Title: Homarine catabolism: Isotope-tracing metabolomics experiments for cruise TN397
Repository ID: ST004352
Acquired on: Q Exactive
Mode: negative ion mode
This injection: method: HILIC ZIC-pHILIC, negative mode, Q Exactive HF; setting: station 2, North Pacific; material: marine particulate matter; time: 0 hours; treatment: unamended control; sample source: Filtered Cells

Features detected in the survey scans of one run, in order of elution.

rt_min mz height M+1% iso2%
22.69 125.0346 4.2e5 - -
22.69 65.9974 4.0e5 - -
22.69 111.0189 3.8e5 - -
22.69 149.0460 3.5e5 - -
22.69 162.0665 3.2e5 - -
22.69 67.0289 2.7e5 - -
22.69 189.0777 2.7e5 - -
22.69 161.0461 2.6e5 - -
22.69 133.0398 2.6e5 - -
22.69 177.0776 2.5e5 - -
22.69 152.0457 2.4e5 - -
22.69 146.0351 2.3e5 - -
22.69 173.0462 2.2e5 - -
22.69 61.0020 2.1e5 - -
22.69 96.0556 2.0e5 - -
22.69 166.0615 1.9e5 - -
22.69 187.0620 1.9e5 - -
22.69 98.0349 1.8e5 - -
22.69 202.0731 1.8e5 - -
22.69 134.0714 1.6e5 - -
22.69 150.0300 1.5e5 - -
22.69 117.0198 1.4e5 - -
22.69 72.9919 1.4e5 - -
22.69 151.0505 1.3e5 - -
22.69 147.0304 1.3e5 - -
22.69 110.0237 1.2e5 - -
22.69 151.0617 1.2e5 - -
22.69 174.0666 1.1e5 - -
22.69 142.0402 9.2e4 - -
22.69 135.0191 9.2e4 - -
22.69 204.0887 8.7e4 - -
22.69 165.0410 8.4e4 - -
22.69 185.0463 7.7e4 - -
22.69 129.0548 7.6e4 - -
22.69 124.0394 7.5e4 - -
22.69 182.0565 7.5e4 - -
22.69 153.0297 7.1e4 - -
22.69 243.1001 6.6e4 - -
22.69 230.1046 6.3e4 - -
22.69 196.0625 6.3e4 - -
22.69 168.0408 6.0e4 - -
22.69 84.0443 5.8e4 - -
22.69 199.0735 5.5e4 - -
22.69 167.0568 5.5e4 - -
22.69 220.0838 5.4e4 - -
22.69 156.0406 5.3e4 - -
22.69 192.0774 4.4e4 - -
22.71 138.0300 1.6e5 - -
22.71 157.0114 7.0e4 - -
22.71 96.0274 4.0e4 - -
22.72 73.0157 3.2e5 - -
22.72 92.0131 6.2e4 - -
22.72 135.0384 5.4e4 - -
22.74 61.0036 1.0e5 - -
22.74 168.0772 4.8e4 - -
22.80 214.0812 7.7e4 - -
22.83 61.0430 5.0e4 - -
22.85 208.9496 6.6e4 - -
22.86 146.0351 2.0e5 - -
22.86 79.0290 1.1e5 - -
22.86 153.0661 6.4e4 - -
22.86 217.0728 6.3e4 - -
22.86 136.0143 6.3e4 - -
22.86 180.0409 4.4e4 - -
22.86 92.9588 4.3e4 - -
22.88 137.0347 2.3e5 - -
22.88 94.0287 1.8e5 - -
22.88 200.0575 5.8e4 - -
22.88 207.0884 4.9e4 - -
22.88 127.0139 4.5e4 - -
22.91 61.9982 8.4e4 - -
22.91 214.0804 6.9e4 - -
22.92 113.0234 4.1e4 - -
22.94 92.0495 1.6e5 - -
22.94 94.0400 5.3e4 - -
22.94 156.9424 5.1e4 - -
22.94 158.0716 4.5e4 - -
22.94 164.0652 4.5e4 - -
22.97 94.9632 6.8e4 - -
23.00 61.0175 3.5e5 - -
23.00 264.9112 5.0e4 - -
23.05 122.0349 2.9e5 - -
23.05 264.4124 4.3e4 - -
23.08 122.0349 4.4e5 - -
23.08 90.0087 2.3e5 - -
23.08 97.0033 4.3e4 - -
23.10 61.0367 4.8e4 - -
23.11 263.9119 4.4e4 - -
23.13 213.0739 7.3e4 - -
23.25 61.0269 6.5e4 - -
23.27 250.9222 5.0e4 - -
23.28 61.0367 5.1e4 - -
23.30 61.0172 3.8e5 - -
23.30 122.0349 3.4e5 - -
23.30 61.0014 2.3e5 - -
23.33 214.0808 6.3e4 - -
23.38 61.0269 6.2e4 - -
23.39 61.0359 1.2e5 - -
23.39 193.9727 4.1e4 - -
23.41 133.9842 2.8e5 - -
23.42 94.0399 4.7e4 - -
23.42 68.0243 4.1e4 - -
23.45 248.9661 4.7e4 - -
23.45 92.9589 4.1e4 - -
23.48 116.9275 3.2e5 - -
23.48 100.9891 4.9e4 - -
23.48 152.0345 4.5e4 - -
23.48 228.0699 4.2e4 - -
23.50 61.0174 3.5e5 - -
23.50 61.0268 7.0e4 - -
23.50 135.9818 4.5e4 - -
23.53 96.9590 3.3e5 - -
23.53 173.0826 4.6e4 - -
23.55 84.0079 1.6e5 - -
23.55 61.0088 1.0e5 - -
23.55 61.0051 8.1e4 - -
23.55 143.0705 4.1e4 - -
23.56 146.0352 1.1e5 - -
23.56 100.9845 9.6e4 - -
23.56 186.0780 7.4e4 - -
23.59 248.9660 5.9e4 - -
23.61 78.9579 4.3e4 - -
23.64 61.0086 1.1e5 - -
23.65 125.0346 4.4e5 7 -
23.65 87.0188 1.4e5 - -
23.72 150.0301 1.5e5 - -
23.73 94.9919 2.8e5 - -
23.73 61.0041 1.0e5 - -
23.73 135.0385 5.3e4 - -
23.73 61.0430 4.9e4 - -
23.73 222.9297 4.5e4 - -
23.73 120.9714 4.3e4 - -
23.73 92.9588 4.0e4 - -
23.75 94.0287 2.1e5 - -
23.75 61.0046 1.2e5 - -
23.75 116.0244 1.1e5 - -
23.75 217.0729 4.1e4 - -
23.75 114.0551 4.1e4 - -
23.76 214.0801 6.0e4 - -
23.78 112.0393 1.2e5 - -
23.81 172.0068 5.7e4 - -
23.81 215.0096 4.2e4 - -
23.82 135.0303 1.0e5 - -
23.82 143.0706 5.4e4 - -
23.82 141.0660 4.9e4 - -
23.82 119.0605 4.7e4 - -
23.82 193.9728 4.1e4 - -
23.84 61.0270 8.6e4 - -
23.84 207.9529 5.6e4 - -
23.84 95.0604 4.8e4 - -
23.84 228.0889 4.0e4 - -
23.86 61.0088 1.2e5 - -
23.86 61.9982 1.0e5 - -
23.86 115.0026 4.4e4 - -
23.89 61.0174 4.2e5 - -
23.90 94.9919 2.8e5 - -
23.90 61.0269 7.7e4 - -
23.90 172.0510 4.3e4 - -
23.92 138.0664 2.0e5 - -
23.92 181.0726 6.0e4 - -
23.92 164.0653 4.3e4 - -
23.92 222.9299 4.2e4 - -
23.92 214.0816 4.0e4 - -
23.93 143.1069 1.6e5 - -
23.93 176.0572 4.3e4 - -
23.95 166.0252 4.9e4 - -
23.95 152.9828 4.0e4 - -
23.96 84.0443 4.8e4 - -
23.98 156.9423 4.5e4 - -
23.98 61.9883 4.5e4 - -
23.99 119.0241 3.2e5 - -
23.99 98.0430 4.2e4 - -
24.01 110.0430 1.8e5 - -
24.01 61.0359 8.5e4 - -
24.01 135.9818 4.7e4 - -
24.02 124.0506 4.2e5 - -
24.02 120.0557 3.3e5 - -
24.02 196.0723 4.5e4 - -
24.04 105.0447 4.0e5 - -
24.04 99.0553 6.9e4 - -
24.04 199.0619 5.8e4 - -
24.04 221.0679 4.9e4 - -
24.04 147.0555 4.5e4 - -
24.04 119.0604 4.1e4 - -
24.06 115.0390 2.2e5 - -
24.06 90.0185 4.9e4 - -
24.07 143.0705 5.4e4 - -
24.07 207.0884 4.4e4 - -
24.09 75.0188 4.7e4 - -
24.09 162.0778 4.6e4 - -
24.09 115.0291 4.2e4 - -
24.10 105.0447 4.0e5 - -
24.10 85.0283 1.3e5 - -
24.10 117.0199 5.9e4 - -
24.12 82.0399 4.2e5 - -
24.12 112.0394 2.1e5 - -
24.12 119.0353 6.5e4 - -
24.12 133.0591 6.0e4 - -
24.12 160.0621 5.1e4 - -
24.12 76.9688 4.5e4 - -
24.12 84.0206 4.4e4 - -
24.13 214.0813 4.8e4 - -
24.13 100.0222 4.6e4 - -
24.13 163.0506 4.5e4 - -
24.15 121.0285 2.5e5 - -
24.16 124.0506 4.2e5 - -
24.16 112.0223 5.8e4 - -
24.16 117.0296 5.4e4 - -
24.16 100.9981 4.8e4 - -
24.16 107.0371 4.4e4 - -
24.18 111.9880 5.3e4 - -
24.18 227.0575 4.7e4 - -
24.18 172.0510 4.6e4 - -
24.19 61.0044 1.4e5 - -
24.19 207.9529 4.2e4 - -
24.21 80.0130 5.1e4 - -
24.23 61.0014 2.9e5 - -
24.23 164.9387 5.8e4 - -
24.24 61.0088 1.5e5 - -
24.24 106.0159 4.4e4 - -
24.24 196.0724 4.3e4 - -
24.26 217.0728 5.9e4 - -
24.26 195.0520 4.2e4 - -
24.29 148.9610 4.7e5 - -
24.29 108.0273 6.7e4 - -
24.29 61.9882 6.2e4 - -
24.29 140.0345 4.9e4 - -
24.30 103.0390 7.0e4 - -
24.32 61.0175 3.4e5 - -
24.32 61.0271 7.7e4 - -
24.32 94.0399 7.3e4 - -
24.32 95.0603 6.0e4 - -
24.32 80.0242 4.8e4 - -
24.32 111.0441 4.4e4 - -
24.32 84.0443 4.4e4 - -
24.33 115.0754 3.2e5 - -
24.33 89.0134 1.4e5 - -
24.33 69.0163 1.2e5 - -
24.33 209.0677 6.4e4 - -
24.33 156.9424 4.6e4 - -
24.35 129.0296 2.3e5 - -
24.35 88.0029 2.1e5 - -
24.35 218.0682 4.9e4 - -
24.38 61.0270 8.1e4 - -
24.38 208.9496 5.7e4 - -
24.38 132.0293 4.5e4 - -
24.39 133.0510 1.8e5 - -
24.39 137.0540 1.1e5 - -
24.39 124.0030 4.6e4 - -
24.41 93.0083 4.7e5 - -
24.41 111.0553 4.5e5 - -
24.41 123.0190 3.7e5 - -
24.41 145.0511 3.5e5 - -
24.41 94.0287 3.2e5 - -
24.41 84.0080 3.1e5 - -
24.41 90.0087 2.8e5 - -
24.41 101.0345 2.4e5 - -
24.41 133.0398 2.3e5 - -
24.41 116.0244 2.2e5 - -
24.41 102.0186 1.8e5 - -
24.41 151.0505 1.8e5 - -
24.41 135.0191 1.6e5 - -
24.41 115.0138 1.6e5 - -
24.41 127.0139 1.3e5 - -
24.41 119.0605 7.2e4 - -
24.41 100.9981 5.9e4 - -
24.41 207.0522 5.4e4 - -
24.41 216.0890 5.4e4 - -
24.41 80.0131 5.4e4 - -
24.41 108.0386 5.0e4 - -
24.41 136.0395 4.3e4 - -
24.41 198.0778 4.2e4 - -
24.43 82.0399 4.3e5 - -
24.43 114.0186 3.9e5 - -
24.43 130.0401 2.3e5 - -
24.43 100.0393 2.2e5 - -
24.43 123.0078 4.8e4 - -
24.43 142.0250 4.8e4 - -
24.44 91.0307 4.7e4 - -
24.46 207.9530 4.3e4 - -
24.46 112.0268 4.3e4 - -
24.49 61.0367 7.2e4 - -
24.49 120.0274 4.4e4 - -
24.49 248.9661 4.3e4 - -
24.50 214.0808 6.5e4 - -
24.50 222.9298 4.0e4 - -
24.52 221.0679 5.9e4 - -
24.52 120.9713 4.2e4 - -
24.53 94.9920 2.8e5 - -
24.55 127.0503 3.0e5 - -
24.55 139.0616 4.1e4 - -
24.56 128.0344 1.6e5 - -
24.56 135.0384 6.2e4 - -
24.56 80.0242 5.4e4 - -
24.56 110.0369 4.8e4 - -
24.56 123.0078 4.1e4 - -
24.58 72.0079 3.4e5 - -
24.58 173.0826 5.5e4 - -
24.58 232.0839 4.7e4 - -
24.60 115.0390 2.3e5 - -
24.60 92.0495 1.8e5 - -
24.60 142.0402 5.2e4 - -
24.61 110.0237 2.5e5 - -
24.61 112.0029 1.4e5 - -
24.61 218.0680 5.1e4 - -
24.61 84.0207 4.9e4 - -
24.61 186.0779 4.8e4 - -
24.61 216.0890 4.7e4 - -
24.63 76.0028 3.6e5 - -
24.63 139.0504 2.8e5 - -
24.63 192.0774 6.2e4 - -
24.63 169.0612 4.6e4 - -
24.63 184.0622 4.3e4 - -
24.63 144.0195 4.1e4 - -
24.64 67.0289 2.0e5 - -
24.64 94.0036 1.8e5 - -
24.64 61.9981 1.0e5 - -
24.64 115.0291 5.1e4 - -
24.64 104.0342 4.1e4 - -
24.66 97.0032 2.0e5 - -
24.66 176.0571 5.9e4 - -
24.66 138.0381 5.1e4 - -
24.66 207.0885 5.0e4 - -
24.67 115.0138 1.5e5 - -
24.67 220.0836 4.4e4 - -
24.69 105.0447 4.5e5 - -
24.69 114.0550 4.2e4 - -
24.70 129.0296 2.2e5 - -
24.70 84.0273 1.7e5 - -
24.70 135.9817 4.1e4 - -
24.72 114.0186 4.0e5 - -
24.72 72.9919 3.9e5 - -
24.72 77.0133 5.2e4 - -
24.72 165.0299 4.9e4 - -
24.73 61.0174 3.1e5 - -
24.73 99.9880 5.6e4 - -
24.73 66.0166 5.3e4 - -
24.73 127.0391 5.3e4 - -
24.77 173.0826 4.3e4 - -
24.77 61.9883 4.0e4 - -
24.78 139.0617 4.4e4 - -
24.81 85.0032 3.5e5 - -
24.83 100.0029 2.9e5 - -
24.83 87.0188 2.3e5 - -
24.83 71.0127 1.4e5 - -
24.83 80.0243 5.0e4 - -
24.84 96.9764 4.3e4 - -
24.86 192.0410 5.2e4 - -
24.87 132.0293 4.7e4 - -
24.89 112.0142 9.7e4 - -
24.89 169.0612 6.3e4 - -
24.89 144.0294 5.4e4 - -
24.89 112.0268 5.4e4 - -
24.89 263.9119 4.0e4 - -
24.90 89.0233 1.8e5 - -
24.90 112.0030 1.4e5 - -
24.95 81.0447 4.7e5 - -
